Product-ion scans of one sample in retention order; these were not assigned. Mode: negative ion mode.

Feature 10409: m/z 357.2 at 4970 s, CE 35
201.0 4
243.3 2
257.3 2
271.3 3
285.3 6
297.5 3
299.2 3
313.3 4
323.3 13
339.3 100
341.4 11

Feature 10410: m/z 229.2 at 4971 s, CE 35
75.0 7
89.0 6
93.0 5
95.1 6
116.9 5
127.2 3
130.1 3
145.2 8
157.0 3
159.1 4
167.2 14
169.2 4
183.2 68
185.0 50
186.0 8
188.9 3
193.2 3
199.2 14
199.9 2
202.9 8
209.2 12
211.0 100
213.2 7

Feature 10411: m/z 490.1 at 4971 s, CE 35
256.2 2
395.4 3
402.3 2
431.5 3
444.2 5
446.1 7
454.2 100
471.4 8
472.4 8

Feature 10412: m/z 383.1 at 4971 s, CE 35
267.2 2
269.4 2
271.2 3
303.3 2
318.7 4
321.3 7
323.0 22
325.3 6
337.1 3
339.1 6
339.7 5
341.2 100
345.3 3
347.5 5
352.3 2
364.0 4
365.2 14
368.4 3

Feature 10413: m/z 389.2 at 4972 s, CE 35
145.0 6
158.8 7
163.0 11
173.1 9
185.4 4
191.1 43
199.1 7
203.1 10
213.1 5
227.2 13
293.2 7
296.7 5
299.1 11
301.1 12
319.1 5
329.1 7
331.0 5
335.2 5
339.4 9
343.3 28
345.4 22
349.5 6
353.3 26
361.5 6
365.4 7
371.3 100
372.3 23
373.5 13

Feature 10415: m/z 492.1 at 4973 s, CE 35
445.4 3
454.3 46
455.3 10
456.2 100
473.3 2
474.1 11

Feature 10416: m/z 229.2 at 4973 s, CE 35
74.9 2
89.1 5
93.0 15
96.8 5
99.2 2
107.0 2
130.0 3
137.1 7
162.7 2
169.0 29
170.9 2
180.8 5
183.2 71
185.0 36
187.0 9
197.3 2
199.1 4
201.2 5
205.8 13
209.1 4
211.1 100
213.0 25
214.1 6
227.0 5

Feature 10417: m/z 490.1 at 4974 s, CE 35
430.2 4
443.0 2
444.4 4
445.4 2
446.6 2
452.2 2
454.3 100
455.5 3
472.1 4
475.3 2

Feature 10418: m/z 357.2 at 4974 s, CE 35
215.0 4
229.3 2
231.3 2
243.2 3
255.2 3
257.3 2
271.3 3
285.2 3
313.3 6
323.3 12
339.3 100
341.3 8

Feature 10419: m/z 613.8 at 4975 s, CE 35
221.2 9
282.9 12
295.5 7
339.2 14
341.3 10
343.5 40
353.7 12
423.5 15
425.7 28
457.9 6
481.2 25
501.5 13
508.7 12
509.3 9
512.8 11
520.9 15
522.6 15
523.9 13
527.0 41
542.8 16
567.8 100
578.4 48
583.0 6
585.8 9
586.7 57
593.9 6
595.2 10
596.3 99

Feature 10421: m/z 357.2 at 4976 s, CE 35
243.2 5
257.2 3
285.3 7
299.3 3
313.2 4
321.5 3
323.3 11
339.3 100
341.4 11

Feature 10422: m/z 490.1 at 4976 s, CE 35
220.3 3
284.9 2
396.1 2
430.9 3
446.2 3
453.7 11
454.4 100
455.3 5
472.1 13

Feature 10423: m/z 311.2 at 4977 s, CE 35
167.2 3
170.0 5
183.0 100
184.0 16
197.1 14
198.0 6
210.9 8
217.1 2
225.3 2
239.0 4
247.1 4
249.2 14
253.2 6
267.4 25
268.1 3
283.0 5
293.3 86
294.3 2
311.2 14

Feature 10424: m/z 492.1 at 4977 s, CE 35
227.8 2
232.1 4
361.2 3
447.8 4
454.2 47
455.4 15
456.3 100
457.1 2
465.0 3
470.4 2
473.9 24

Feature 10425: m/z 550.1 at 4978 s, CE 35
172.9 7
184.8 6
201.0 7
202.0 4
219.9 47
259.2 3
271.1 5
328.3 6
338.3 8
398.5 4
401.2 8
433.2 4
434.8 4
439.4 6
449.5 10
454.3 100
460.1 8
462.5 6
475.8 6
477.9 4
504.2 9
506.7 14
512.5 6
514.2 57
523.5 7
531.5 15
532.3 23
550.4 6

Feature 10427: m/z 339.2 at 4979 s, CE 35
170.0 3
183.0 22
184.0 4
197.0 3
265.0 2
293.0 3
295.2 5
321.3 100
323.3 21

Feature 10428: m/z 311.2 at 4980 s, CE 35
170.0 5
179.1 3
183.0 100
183.9 21
195.1 4
197.1 10
198.0 8
211.2 3
225.3 5
239.2 7
247.2 4
248.1 3
249.3 14
251.1 3
253.1 3
265.2 4
267.4 33
274.9 3
279.2 2
283.4 3
293.3 87
311.3 12

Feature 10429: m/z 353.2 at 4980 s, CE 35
179.1 2
189.5 5
225.1 3
259.3 24
283.1 5
285.1 7
305.2 6
307.1 5
309.5 4
312.4 3
317.3 3
335.3 100
336.3 3
337.3 26
353.2 2

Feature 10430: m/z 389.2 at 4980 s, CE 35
145.0 6
159.0 5
163.0 4
173.0 23
175.2 9
177.1 7
185.0 15
190.9 27
198.9 5
213.5 4
217.1 7
227.2 5
229.5 5
237.4 5
295.2 4
297.3 4
303.2 6
327.4 4
329.2 5
341.4 4
343.2 19
353.3 17
355.6 4
362.4 4
369.4 4
371.3 100
372.8 17
373.6 6

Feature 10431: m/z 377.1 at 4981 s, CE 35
161.1 4
179.1 6
184.8 5
215.2 12
277.1 2
285.3 7
297.4 2
305.8 4
333.3 20
341.2 100
344.3 6
345.4 6
357.5 5
358.8 30
359.6 11

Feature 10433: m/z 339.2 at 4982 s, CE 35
183.0 23
184.0 4
271.3 3
295.1 4
309.3 3
321.3 100
322.1 3
323.3 12
339.2 3

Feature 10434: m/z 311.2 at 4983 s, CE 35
127.1 2
170.0 3
182.9 88
184.0 22
197.1 10
198.0 5
211.5 4
225.2 7
237.3 2
239.2 6
241.1 4
247.3 5
249.3 39
251.2 7
253.1 7
267.3 46
268.9 3
273.9 3
275.1 5
292.6 2
293.3 100
311.2 11

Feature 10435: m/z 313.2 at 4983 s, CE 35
92.9 3
154.9 3
182.9 5
184.0 5
185.1 13
197.1 17
199.2 5
223.1 3
227.1 3
229.2 15
241.1 3
249.3 5
251.2 60
253.2 16
255.1 5
258.1 4
265.1 10
267.4 24
269.3 77
270.4 5
271.1 3
277.4 10
285.2 8
293.2 19
294.2 11
295.3 100
297.2 7
298.3 5

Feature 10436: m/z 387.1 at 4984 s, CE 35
259.0 2
265.1 5
271.2 2
293.2 4
309.2 3
327.0 3
329.2 3
341.2 100
342.9 3
344.0 3
351.4 5
363.9 2
368.5 5
369.4 27
371.5 15
372.4 4

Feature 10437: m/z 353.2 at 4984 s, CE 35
185.1 5
241.3 3
255.2 3
259.3 19
271.3 2
273.0 2
285.3 4
296.9 4
307.2 3
309.4 10
316.0 3
320.6 2
335.3 100
336.4 3
337.3 28

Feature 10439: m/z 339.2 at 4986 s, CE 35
170.2 3
183.0 31
184.0 6
197.1 2
239.1 2
253.1 3
267.2 3
295.1 10
311.3 4
321.3 100
322.1 4
323.3 20

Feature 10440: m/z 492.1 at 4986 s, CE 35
445.3 5
454.2 27
455.3 10
456.4 100
474.1 8
475.7 2

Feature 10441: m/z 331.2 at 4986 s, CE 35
287.1 3
313.3 100
315.4 3

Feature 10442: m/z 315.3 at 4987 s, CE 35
141.0 2
155.2 3
171.1 7
253.4 7
257.0 2
267.1 4
269.1 6
271.2 9
279.4 12
288.0 2
295.3 8
297.3 100
298.3 4

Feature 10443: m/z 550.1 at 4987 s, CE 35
179.0 6
201.8 17
219.8 59
236.1 3
270.1 6
327.5 4
337.2 2
339.3 3
447.4 2
454.2 100
463.2 3
468.0 3
469.4 4
478.4 6
487.6 4
488.6 12
494.6 2
504.0 13
507.0 7
512.1 6
513.7 6
514.3 34
532.2 9
533.4 4

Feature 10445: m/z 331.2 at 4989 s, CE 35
287.1 2
313.3 100
315.4 2

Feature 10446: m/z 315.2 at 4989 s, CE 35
141.1 5
155.1 3
171.0 5
253.4 6
255.2 2
269.5 2
271.1 5
279.3 15
293.3 3
295.3 13
297.3 100
298.2 5

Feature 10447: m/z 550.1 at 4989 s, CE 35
166.8 3
201.9 23
205.1 2
217.9 2
219.9 100
255.1 3
271.7 2
279.2 5
298.5 2
339.2 4
407.2 2
412.2 6
449.4 3
454.3 75
460.2 9
477.2 3
496.2 3
504.4 5
505.1 2
505.7 2
512.3 2
514.2 57
523.1 2
527.1 9
531.8 12
532.6 6
535.5 7

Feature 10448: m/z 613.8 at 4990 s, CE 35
283.0 19
301.6 74
353.5 17
369.2 19
371.1 17
439.3 30
475.1 37
499.5 16
511.0 16
522.8 50
545.9 17
548.7 17
551.2 60
552.6 33
563.2 27
567.1 100
567.9 20
569.1 31
570.0 84
575.9 36
577.9 85
579.0 35
582.6 41
583.9 61
587.0 24
595.3 36
595.9 48
596.6 51

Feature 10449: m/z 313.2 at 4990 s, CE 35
115.0 2
125.1 3
151.0 8
171.0 3
183.2 9
185.0 8
197.4 10
199.2 6
213.1 4
229.1 10
234.9 4
241.1 6
249.1 7
251.3 37
253.3 15
267.2 10
269.4 78
270.3 5
281.2 5
283.3 6
293.4 5
294.0 3
295.2 100
296.0 16
296.9 13
297.6 14

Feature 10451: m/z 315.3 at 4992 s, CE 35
127.0 2
141.1 4
154.9 3
171.1 5
253.3 7
269.2 3
271.2 5
279.3 8
295.4 6
297.3 100
298.5 5

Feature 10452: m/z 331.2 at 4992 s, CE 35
313.3 100
315.2 5

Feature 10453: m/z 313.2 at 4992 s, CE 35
111.2 3
183.2 9
184.7 7
186.2 3
197.2 7
199.1 10
213.4 3
217.0 4
219.2 2
229.3 5
233.3 4
249.4 8
251.3 31
253.5 6
267.2 19
268.7 14
269.3 54
270.5 8
277.3 12
286.5 2
293.4 5
295.2 100
296.3 5
297.3 11
298.2 5

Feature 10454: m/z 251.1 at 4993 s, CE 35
84.8 27
97.0 12
98.7 10
101.1 15
111.2 9
112.9 32
121.1 11
124.9 20
131.1 24
148.9 16
153.0 18
155.1 23
161.0 33
173.0 13
179.1 15
183.0 72
190.9 66
193.2 13
194.1 17
195.2 26
207.0 30
209.3 95
214.8 100
223.1 42
224.1 14
233.2 42
235.3 24
251.1 96

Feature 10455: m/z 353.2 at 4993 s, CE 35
183.0 4
259.2 19
305.4 3
307.1 2
308.6 3
309.2 2
315.1 3
315.9 5
335.3 100
337.3 23

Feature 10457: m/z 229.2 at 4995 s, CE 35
74.7 3
93.1 5
95.3 7
101.0 2
127.1 3
130.1 8
138.9 14
150.7 10
153.0 6
155.0 6
156.9 4
167.1 5
169.1 27
173.2 4
182.1 2
183.1 100
184.0 3
184.9 22
186.0 5
199.1 10
202.4 4
207.4 3
209.1 16
211.1 77
212.1 3
213.0 18
214.0 3

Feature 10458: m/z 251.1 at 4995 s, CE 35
84.7 11
87.0 12
100.9 30
111.1 4
125.1 4
131.2 3
133.1 6
161.0 23
171.1 4
177.8 4
179.1 6
181.3 9
183.3 8
191.0 7
192.9 8
195.3 16
203.0 6
207.1 24
208.1 8
209.3 24
210.0 5
214.9 37
221.2 7
222.0 5
233.2 51
235.1 6
236.2 6
251.1 100

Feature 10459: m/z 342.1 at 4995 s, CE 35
113.0 2
118.9 4
144.0 2
161.0 7
161.9 2
179.0 18
179.9 15
185.0 6
186.2 6
187.1 4
267.2 4
287.0 3
295.6 11
296.4 10
297.4 4
298.3 7
305.5 4
306.4 3
312.6 3
313.4 3
316.9 3
320.5 2
323.3 100
324.4 51
325.3 17
326.0 2
327.0 3
332.6 7

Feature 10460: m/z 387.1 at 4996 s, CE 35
297.2 5
333.5 2
341.2 100
342.5 3
351.5 4
355.4 4
369.2 31
370.4 4
371.2 5
372.5 5

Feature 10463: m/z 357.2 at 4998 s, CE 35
215.3 2
229.3 3
243.2 2
257.1 3
285.3 5
297.5 3
313.4 4
315.2 3
321.2 3
323.3 12
339.3 100
341.3 14

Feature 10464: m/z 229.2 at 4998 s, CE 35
75.0 3
96.5 4
124.7 3
143.2 3
152.1 4
155.1 2
156.7 2
160.9 10
167.1 11
168.9 10
170.5 8
173.0 2
181.2 9
183.2 44
184.3 2
185.1 24
187.0 2
193.0 8
197.2 4
199.2 3
201.1 25
203.1 11
211.1 100
213.2 17
214.3 3
229.2 4

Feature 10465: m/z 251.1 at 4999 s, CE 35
99.2 7
100.9 11
112.9 55
116.8 6
125.0 17
142.8 10
149.0 7
155.0 32
161.0 10
169.1 7
171.2 5
179.1 15
181.2 14
183.1 24
189.3 19
191.1 27
193.0 16
195.1 68
197.1 7
205.1 6
207.0 56
209.1 87
210.3 16
214.9 70
223.1 73
233.2 83
236.2 7
251.0 100

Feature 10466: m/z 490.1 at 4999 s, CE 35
223.0 2
435.4 2
443.5 5
445.9 3
446.9 3
454.2 100
455.3 7
461.3 2
471.9 9
472.6 5

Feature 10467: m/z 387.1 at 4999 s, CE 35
239.2 3
243.3 2
292.3 2
298.9 3
339.1 3
341.2 100
342.9 2
343.5 3
350.3 7
351.4 5
359.1 4
367.8 5
368.4 6
369.3 22
371.4 9

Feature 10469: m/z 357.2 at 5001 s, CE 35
171.0 2
201.4 2
243.3 3
269.2 2
285.2 3
297.4 3
299.2 3
313.2 7
321.9 2
323.2 12
339.3 100
340.1 2
341.4 15

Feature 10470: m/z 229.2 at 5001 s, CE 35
93.0 20
99.2 2
109.1 3
110.8 3
123.1 6
125.2 4
135.4 2
158.1 8
167.2 11
169.2 10
171.2 21
183.1 79
185.1 44
187.1 4
188.0 5
193.5 6
198.7 14
201.0 3
202.7 4
211.1 100
212.0 5
213.1 36

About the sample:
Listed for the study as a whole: food metagenome, blank sample
Instrument: LTQ-FT (Thermo Fisher Scientific)
This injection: organism: food metagenome; food: Lactic acid bacteria beverages
Study: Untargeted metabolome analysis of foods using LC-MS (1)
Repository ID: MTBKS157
